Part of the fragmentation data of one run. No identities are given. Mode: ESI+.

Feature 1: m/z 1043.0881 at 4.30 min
462.2685=0.55|463.2670=0.15|464.2597=0.06|480.1800=0.06|480.2755=0.76|481.2802=0.24|482.2761=0.09|498.2913=0.18|499.2949=0.14|516.2965=0.90|517.3016=0.32|518.2990=0.11|520.2672=0.09|538.2789=1.00|539.2853=0.41|540.2850=0.12|1031.5989=0.09|1032.5961=0.07

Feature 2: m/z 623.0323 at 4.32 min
287.9485=0.05|289.9416=0.08|331.9510=0.12|351.9590=0.11|353.9541=0.06|373.9663=0.05|393.9702=0.24|413.9767=0.16|415.9723=0.13|455.9856=0.20|457.9809=0.05|475.9943=0.26|477.9882=0.39|478.9806=0.05|540.0051=1.00|541.0081=0.12|558.0161=0.36|623.0315=0.99

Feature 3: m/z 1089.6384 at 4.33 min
238.0730=0.37|253.1867=0.29|395.2863=0.39|462.2654=1.00|463.2701=0.32|480.2781=0.79|481.2719=0.28|502.2925=0.40|516.3024=0.66|517.3044=0.22|520.3163=0.44|521.3158=0.18|538.3212=0.41|556.3309=0.48|557.3335=0.29|560.2674=0.27|574.3435=0.78|575.3245=0.25

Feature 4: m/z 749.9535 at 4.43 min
464.2807=1.00|465.2844=0.32|466.2820=0.09|482.2906=0.12

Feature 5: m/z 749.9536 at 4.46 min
464.2805=1.00|465.2840=0.30|466.2831=0.09|482.2904=0.12

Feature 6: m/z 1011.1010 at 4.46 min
462.2670=0.11|464.2804=1.00|465.2839=0.29|466.2864=0.10|480.2767=0.13|482.2913=0.44|483.2971=0.17|498.2831=0.06|500.3015=0.18|501.3101=0.06|504.2741=0.07|516.2958=0.19|517.3040=0.05|522.2845=0.97|523.2865=0.33|524.2908=0.10|999.6074=0.09|1000.6153=0.08

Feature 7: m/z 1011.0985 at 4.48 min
462.2682=0.08|464.2803=1.00|465.2836=0.30|466.2816=0.10|480.2789=0.10|482.2895=0.39|483.2960=0.11|498.2856=0.05|500.3022=0.15|501.3109=0.04|504.2736=0.09|516.2958=0.17|517.3038=0.04|522.2823=0.91|523.2873=0.26|524.2871=0.09|999.6071=0.10|1000.6033=0.05

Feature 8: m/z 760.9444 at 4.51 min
464.2807=1.00|465.2828=0.31|466.2797=0.08|482.2928=0.15|483.2987=0.05|486.2634=0.25|487.2646=0.07|504.2745=0.32|505.2756=0.08|522.2844=0.57|523.2870=0.20|524.2834=0.05

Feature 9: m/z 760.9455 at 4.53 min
148.0013=0.05|339.2695=0.04|464.2815=1.00|465.2843=0.30|466.2809=0.09|482.2919=0.15|483.2933=0.04|486.2647=0.26|487.2665=0.09|504.2742=0.28|505.2794=0.11|522.2845=0.65|523.2917=0.21|524.2932=0.05

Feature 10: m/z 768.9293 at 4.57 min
201.1624=0.04|339.2645=0.06|464.2811=1.00|465.2852=0.29|466.2861=0.08|482.2901=0.06|486.2611=0.07|502.2064=0.06|504.2465=0.06|504.2806=0.06|522.2888=0.13|523.2769=0.05

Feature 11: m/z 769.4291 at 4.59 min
208.0621=0.04|339.2646=0.04|464.2829=1.00|465.2861=0.30|466.2908=0.10|482.2939=0.09|486.2675=0.06|502.2283=0.07|504.2769=0.09|522.2837=0.23|523.2914=0.05

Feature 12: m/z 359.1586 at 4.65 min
162.0815=0.16|188.0681=0.49|202.0853=0.18|230.0780=0.89|242.1015=0.20|253.1030=0.20|257.1309=0.37|262.1019=0.22|267.1082=0.15|281.1273=1.00|282.1299=0.22|283.1000=0.31|284.1080=0.44|285.1155=0.27|297.0860=0.18|312.1083=0.17|327.1240=0.35|359.1578=0.35

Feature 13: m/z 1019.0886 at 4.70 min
462.2597=0.05|464.2820=0.84|465.2843=0.30|466.2775=0.11|480.2780=0.05|482.2115=0.05|482.2906=0.29|483.2916=0.12|500.3028=0.15|501.2998=0.05|504.2749=0.13|516.3001=0.07|522.1917=0.08|522.2849=1.00|523.2897=0.29|524.2857=0.08|544.2795=0.05|999.6001=0.06

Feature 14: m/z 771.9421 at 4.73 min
208.0609=0.06|274.2740=0.08|339.2572=0.06|464.2126=0.18|464.2837=0.96|465.2895=0.33|466.2798=0.13|467.2883=0.07|482.2843=0.09|486.2606=0.27|487.2694=0.13|504.2804=0.46|505.2744=0.11|522.2054=0.10|522.2830=1.00|523.2951=0.29|524.2866=0.14|544.2726=0.11

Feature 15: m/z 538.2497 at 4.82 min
126.0156=0.08|145.0906=0.08|147.1122=0.14|148.0020=0.21|157.1356=0.08|201.1576=0.13|208.0576=0.07|227.0975=0.07|250.1084=0.11|297.2301=0.07|299.0770=0.08|479.2625=0.14|484.2549=0.14|502.2438=0.15|520.2477=0.30|521.2432=0.10|522.2217=0.07|538.2516=1.00

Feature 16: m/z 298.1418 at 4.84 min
117.0667=0.33|121.0569=0.21|145.0630=0.25|159.0711=0.25|161.0929=0.32|173.0555=0.99|174.0637=0.34|175.0691=0.27|177.0568=0.27|177.0892=0.45|187.0734=0.26|188.0789=0.91|189.0868=0.54|205.0802=1.00|206.0905=0.29|207.0639=0.23|221.1151=0.38|237.1072=0.37

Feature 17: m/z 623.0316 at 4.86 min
269.9346=0.06|287.9460=0.05|289.9431=0.08|290.9280=0.06|331.9532=0.12|351.9581=0.06|393.9726=0.21|395.9662=0.05|413.9810=0.14|415.9694=0.15|455.9873=0.16|457.9822=0.06|475.9949=0.21|477.9880=0.40|540.0061=1.00|541.0084=0.11|558.0150=0.29|623.0307=0.90

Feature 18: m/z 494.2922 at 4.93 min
126.0190=0.31|133.0947=0.27|145.0985=0.52|147.1126=0.43|159.1143=0.44|161.1265=0.37|173.1288=0.27|185.1308=0.28|187.1435=0.44|199.1488=0.44|201.1660=0.24|211.1460=0.25|227.1787=0.29|231.1666=0.26|253.1932=0.28|283.2384=0.31|381.3118=1.00|399.3180=0.31

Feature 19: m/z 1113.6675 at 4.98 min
464.2852=0.15|502.2991=0.41|503.2957=0.16|504.3097=1.00|505.3204=0.31|520.3077=0.45|521.3115=0.12|522.3245=0.67|523.3284=0.14|538.3264=0.18|558.3456=0.35|560.2706=0.09|560.3165=0.08|578.3087=0.11|580.3333=0.26|581.3261=0.09|600.2943=0.08|602.3101=0.10

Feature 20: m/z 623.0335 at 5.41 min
289.9436=0.08|290.9286=0.06|291.9353=0.05|331.9519=0.11|333.9485=0.05|351.9596=0.09|353.9560=0.06|393.9719=0.24|413.9781=0.16|415.9746=0.14|455.9849=0.22|457.9785=0.08|475.9933=0.22|477.9910=0.38|540.0062=1.00|541.0099=0.15|558.0176=0.39|623.0326=0.96

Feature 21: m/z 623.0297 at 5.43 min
287.9454=0.07|289.9412=0.05|290.9227=0.05|331.9510=0.12|351.9604=0.08|353.9538=0.05|373.9626=0.05|393.9705=0.25|413.9771=0.12|415.9730=0.15|455.9838=0.16|475.9909=0.18|477.9876=0.38|478.9907=0.05|540.0056=1.00|541.0095=0.11|558.0166=0.31|623.0327=0.76

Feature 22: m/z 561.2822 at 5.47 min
125.0936=0.08|142.9352=0.70|147.9993=0.69|161.1275=0.08|189.1606=0.08|201.1584=0.17|215.1704=0.17|250.1156=0.07|255.1918=0.07|367.3216=0.11|383.3091=0.13|441.3152=0.09|506.3310=0.16|526.2897=0.14|528.3123=1.00|529.3155=0.12|546.3284=0.14|561.2881=0.59

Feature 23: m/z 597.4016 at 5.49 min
109.0965=0.07|141.0134=0.36|149.1257=0.06|161.1281=0.08|175.1460=0.06|189.1579=0.08|201.1622=0.07|203.1765=0.18|215.1752=0.16|217.1899=0.07|229.1928=0.06|255.2068=0.16|257.2237=0.14|285.2544=0.07|367.3344=1.00|368.3430=0.28|385.3447=0.17|573.2720=0.12

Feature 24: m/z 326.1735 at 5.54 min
145.1056=0.10|152.0596=0.40|153.0445=0.12|153.0683=0.38|161.1217=0.11|168.0593=0.09|199.1470=0.14|201.1600=0.09|215.0263=0.30|228.0935=0.17|229.0893=0.17|233.0309=0.75|251.0007=0.12|251.0435=0.39|252.0488=0.14|255.2086=0.23|256.2112=0.16|326.1761=1.00

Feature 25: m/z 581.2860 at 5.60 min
184.0738=0.12|188.1052=0.55|203.1144=1.00|204.1185=0.17|216.1361=0.16|218.1422=0.12|230.1480=0.10|347.1770=0.15|349.1885=0.76|350.1884=0.21|351.2845=0.09|369.3117=0.21|388.2262=0.17|389.2137=0.16|390.2288=0.09|405.2529=0.88|406.2566=0.26|581.2857=0.32

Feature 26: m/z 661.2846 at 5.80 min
172.0753=0.04|190.0823=0.13|313.1534=1.00|314.1556=0.16|331.1212=0.04|427.1898=0.07|455.1747=0.12|623.3623=0.07

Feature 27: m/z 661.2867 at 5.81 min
190.0848=0.08|205.0930=0.05|255.1083=0.13|299.1364=0.07|300.1426=0.07|313.1518=1.00|314.1552=0.20|315.1321=0.13|341.1469=0.10|427.1820=0.06|455.1825=0.13|457.1923=0.12|458.2030=0.04|661.2849=0.21

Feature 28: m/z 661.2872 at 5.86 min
190.0846=0.04|205.0945=0.05|255.1103=0.11|283.1045=0.05|313.1526=1.00|314.1567=0.19|315.1274=0.05|341.1490=0.09|455.1781=0.08|457.1958=0.08|661.2852=0.13

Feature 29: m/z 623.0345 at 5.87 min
289.9476=0.06|331.9550=0.18|351.9585=0.13|361.2705=0.12|373.9672=0.07|391.9809=0.06|393.9681=0.27|413.9781=0.14|415.9696=0.14|455.9854=0.20|475.9935=0.24|477.9899=0.45|478.9933=0.06|539.9078=0.09|540.0053=1.00|541.0098=0.11|558.0174=0.34|623.0338=0.96

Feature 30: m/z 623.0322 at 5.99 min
289.9452=0.09|290.9286=0.06|331.9552=0.12|351.9591=0.10|353.9538=0.06|373.9666=0.05|393.9719=0.25|413.9755=0.18|415.9731=0.13|455.9881=0.21|457.9853=0.06|475.9965=0.23|477.9897=0.42|478.9919=0.07|540.0045=0.87|541.0067=0.10|558.0178=0.33|623.0330=1.00

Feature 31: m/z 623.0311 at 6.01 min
269.9333=0.05|287.9471=0.05|289.9424=0.08|329.9579=0.05|331.9516=0.11|333.9487=0.05|373.9618=0.07|393.9721=0.24|413.9744=0.17|415.9726=0.13|455.9867=0.18|457.9799=0.06|475.9865=0.26|477.9872=0.40|540.0049=1.00|541.0157=0.15|558.0186=0.31|623.0309=0.87

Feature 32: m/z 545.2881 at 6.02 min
104.0990=0.05|135.1139=0.04|142.9353=1.00|146.9747=0.04|160.9419=0.04|184.0682=0.07|211.0673=0.06|485.2625=0.15|486.2591=0.04|545.2838=0.33

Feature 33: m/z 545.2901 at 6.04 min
104.1009=0.06|142.9343=1.00|160.9477=0.04|184.0696=0.09|339.2993=0.05|485.2538=0.07|545.2860=0.98

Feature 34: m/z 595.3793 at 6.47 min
128.0470=0.04|140.0380=0.05|178.1220=0.04|184.0672=0.06|185.0832=0.06|215.0806=0.04|215.1749=0.05|217.0330=0.06|218.0699=0.06|245.8868=0.04|265.2479=0.04|266.1957=0.04|301.1376=0.23|317.2110=0.05|383.3286=0.07|385.3380=0.04|465.2237=0.06|595.3826=1.00

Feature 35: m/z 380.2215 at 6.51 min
109.1005=0.06|121.1020=0.05|358.2068=0.05|380.2192=1.00

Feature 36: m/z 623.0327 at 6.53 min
239.0123=0.06|331.9562=0.12|351.9619=0.13|353.9513=0.06|393.9687=0.28|395.9652=0.07|413.9816=0.18|415.9683=0.17|455.9872=0.28|457.9845=0.08|475.9910=0.23|477.9899=0.42|478.9903=0.08|540.0061=0.84|541.0116=0.10|558.0139=0.26|559.0095=0.06|623.0353=1.00

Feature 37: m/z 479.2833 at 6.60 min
119.0835=0.13|135.1105=0.17|149.0953=0.13|157.0913=0.10|161.0931=0.20|161.1273=0.14|163.1022=0.15|173.0922=0.19|173.1300=0.16|175.1053=0.11|189.1237=0.10|245.2239=0.21|263.2278=0.12|310.3085=1.00|343.1952=0.18|381.3108=0.47|382.3090=0.18|399.3220=0.38

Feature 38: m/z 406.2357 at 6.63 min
129.9761=0.04|137.1250=0.04|159.1119=0.05|161.1319=0.04|173.0806=0.04|177.1551=0.04|184.0737=0.15|213.1548=0.05|338.2768=0.04|339.2215=0.06|364.1832=0.05|406.2343=1.00

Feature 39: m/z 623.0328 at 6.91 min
204.9749=0.07|248.9811=0.08|269.9353=0.07|289.9451=0.12|331.9533=0.17|351.9601=0.15|393.9689=0.28|411.9825=0.06|413.9708=0.15|415.9752=0.24|455.9836=0.18|457.9799=0.06|475.9895=0.26|477.9869=0.44|540.0074=0.98|541.0101=0.12|558.0184=0.28|623.0323=1.00

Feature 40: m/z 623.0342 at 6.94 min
289.9472=0.07|291.9368=0.08|309.9482=0.07|331.9591=0.12|351.9554=0.07|393.9655=0.24|413.9760=0.18|415.9706=0.17|455.9862=0.21|457.9786=0.12|475.9907=0.20|477.9905=0.33|478.9906=0.08|539.9120=0.13|540.0007=0.83|541.0072=0.10|558.0182=0.28|623.0327=1.00

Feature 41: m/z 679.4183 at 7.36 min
184.0698=0.25|200.9440=0.06|246.0264=0.04|297.0287=0.04|379.2408=0.04|393.1706=0.04|398.8065=0.04|544.2142=0.05|614.4366=0.04|679.4180=1.00

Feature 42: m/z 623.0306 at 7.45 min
287.9431=0.08|289.9470=0.07|331.9543=0.22|351.9595=0.10|373.9657=0.07|393.9673=0.25|413.9818=0.13|415.9688=0.15|455.9853=0.27|457.9812=0.08|475.9939=0.15|477.9911=0.35|494.0013=0.06|540.0056=1.00|541.0156=0.08|558.0191=0.27|559.0266=0.06|623.0325=0.84

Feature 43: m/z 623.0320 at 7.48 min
274.9336=0.08|289.9438=0.11|331.9501=0.20|351.9564=0.09|373.9691=0.08|393.9718=0.27|395.9671=0.08|413.9724=0.16|415.9716=0.15|455.9836=0.26|457.9664=0.08|475.9936=0.34|477.9933=0.46|478.9912=0.10|540.0029=1.00|541.0071=0.16|558.0141=0.30|623.0325=0.91

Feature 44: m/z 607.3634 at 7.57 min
104.9922=0.02|123.0533=0.02|132.9840=0.04|159.0006=0.05|174.9870=0.05|178.9877=0.07|221.0080=0.03|237.1697=0.02|239.0050=0.05|240.0630=0.03|250.1179=0.02|325.2228=0.02|327.2227=0.21|545.2745=0.03|589.3467=0.04|590.3113=0.03|607.3579=1.00

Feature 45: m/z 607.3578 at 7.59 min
116.9928=0.04|135.0011=0.03|135.9829=0.03|147.1137=0.03|148.9843=0.05|157.0986=0.03|184.0677=0.04|200.9477=0.04|221.0020=0.05|327.2077=0.04|327.2397=0.08|372.2570=0.03|431.3390=0.03|589.3447=0.05|607.3580=1.00

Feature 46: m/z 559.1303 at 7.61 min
223.0590=0.01|225.0416=0.03|226.0415=0.01|227.0385=0.01|284.9987=0.01|286.0119=0.01|287.0027=0.02|299.0618=0.01|300.0590=0.02|301.0580=0.02|303.0140=0.01|355.0659=0.01|357.0698=0.01|358.0628=0.01|559.1298=1.00

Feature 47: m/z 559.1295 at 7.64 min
223.0638=0.02|224.0684=0.01|225.0439=0.04|226.0373=0.02|227.0337=0.02|285.0146=0.02|286.0094=0.01|287.0062=0.02|299.0613=0.01|300.0525=0.01|301.0587=0.03|302.0473=0.01|302.0768=0.01|303.0255=0.01|356.0668=0.02|357.0767=0.01|361.0054=0.01|559.1284=1.00

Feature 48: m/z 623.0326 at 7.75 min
245.9402=0.06|289.9395=0.10|291.9345=0.12|331.9559=0.11|333.9467=0.08|351.9578=0.18|393.9685=0.22|413.9770=0.23|415.9681=0.15|455.9891=0.21|457.9878=0.09|475.9941=0.29|477.9911=0.36|478.9938=0.07|540.0105=0.86|541.0049=0.13|558.0164=0.29|623.0317=1.00

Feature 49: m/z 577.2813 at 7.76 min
133.0644=0.03|184.0734=0.04|239.0867=0.03|265.2741=0.03|445.2529=0.04|504.2322=0.04|505.2506=0.03|514.3281=0.03|577.2811=1.00

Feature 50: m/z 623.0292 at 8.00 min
245.9390=0.06|291.9403=0.05|329.2400=0.11|329.9581=0.06|331.9521=0.11|351.9601=0.11|393.9734=0.17|413.9792=0.17|415.9841=0.08|455.9863=0.15|457.9738=0.07|475.9968=0.21|477.9846=0.35|478.9926=0.07|540.0007=0.95|541.0024=0.09|558.0126=0.33|623.0267=1.00

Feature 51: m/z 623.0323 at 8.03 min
247.9294=0.09|287.9452=0.10|289.9459=0.11|331.9566=0.08|351.9506=0.13|393.9669=0.36|395.9613=0.10|413.9730=0.14|415.9656=0.19|455.9791=0.19|457.9863=0.08|475.9911=0.18|477.9910=0.36|478.9877=0.09|540.0045=1.00|541.0026=0.16|558.0161=0.28|623.0372=0.86

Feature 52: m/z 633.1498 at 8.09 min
158.9577=0.01|180.9991=0.01|199.0183=0.02|223.0648=0.01|224.0657=0.01|225.0495=0.02|226.8791=0.01|226.9543=0.02|239.1023=0.01|299.0628=0.01|301.0559=0.02|304.0244=0.01|356.0619=0.01|357.0636=0.03|373.1195=0.01|630.4098=0.01|631.3794=0.01|633.1481=1.00

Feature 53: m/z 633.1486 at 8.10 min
223.0641=0.01|225.0443=0.01|227.0460=0.01|285.0081=0.01|287.0058=0.01|299.0630=0.01|300.0599=0.01|301.0602=0.01|355.0620=0.01|356.0709=0.01|357.0655=0.01|633.1483=1.00

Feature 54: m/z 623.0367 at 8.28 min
269.9316=0.09|289.9428=0.09|331.9564=0.13|333.9478=0.09|351.9580=0.20|393.9320=0.12|393.9698=0.24|413.9477=0.11|413.9816=0.15|415.9644=0.12|455.9849=0.19|457.9869=0.10|475.9904=0.21|477.9850=0.44|540.0074=0.91|541.0133=0.12|558.0159=0.35|623.0390=1.00

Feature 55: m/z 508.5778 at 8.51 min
176.0540=0.05|184.8866=0.06|256.2740=0.03|508.5736=1.00

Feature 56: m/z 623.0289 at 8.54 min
204.9782=0.09|216.9260=0.07|247.9236=0.09|311.9488=0.08|331.9538=0.11|352.9299=0.10|391.9804=0.07|393.9716=0.23|413.9667=0.13|415.9594=0.12|455.9824=0.24|475.9855=0.17|477.9890=0.36|540.0065=1.00|540.9769=0.07|541.0079=0.11|558.0038=0.15|623.0331=1.00

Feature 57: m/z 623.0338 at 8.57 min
125.9850=0.08|287.9422=0.07|290.9296=0.10|291.9391=0.09|331.9500=0.11|352.9361=0.09|393.9685=0.31|395.9659=0.10|413.9829=0.12|415.9671=0.15|416.9778=0.08|455.9864=0.20|475.9979=0.14|477.9838=0.38|540.0034=0.84|541.0091=0.15|558.0190=0.32|623.0342=1.00

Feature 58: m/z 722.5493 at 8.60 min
124.9862=0.03|168.9940=0.02|184.0712=0.17|184.8898=0.04|185.0661=0.03|186.0780=0.04|200.9449=0.05|203.0498=0.03|216.9115=0.03|226.9469=0.04|264.2577=0.03|337.0605=0.03|361.2532=0.05|361.2780=0.04|362.2222=0.03|362.2570=0.03|381.7961=0.02|722.5520=1.00

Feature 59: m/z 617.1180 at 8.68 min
158.9654=0.08|184.8883=0.08|185.8885=0.05|216.9182=0.04|217.0791=0.05|218.9030=0.04|226.9130=0.06|252.8698=0.05|259.9261=0.05|284.8074=0.05|327.9611=0.04|361.3219=0.05|373.9306=0.04|477.9753=0.05|539.9937=0.06|617.1171=1.00

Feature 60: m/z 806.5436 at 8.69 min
146.9798=0.14|184.0689=1.00|185.0735=0.06|200.9479=0.07|226.9503=0.15|621.4814=0.07

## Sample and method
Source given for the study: animalia
Acquired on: maXis
Preparation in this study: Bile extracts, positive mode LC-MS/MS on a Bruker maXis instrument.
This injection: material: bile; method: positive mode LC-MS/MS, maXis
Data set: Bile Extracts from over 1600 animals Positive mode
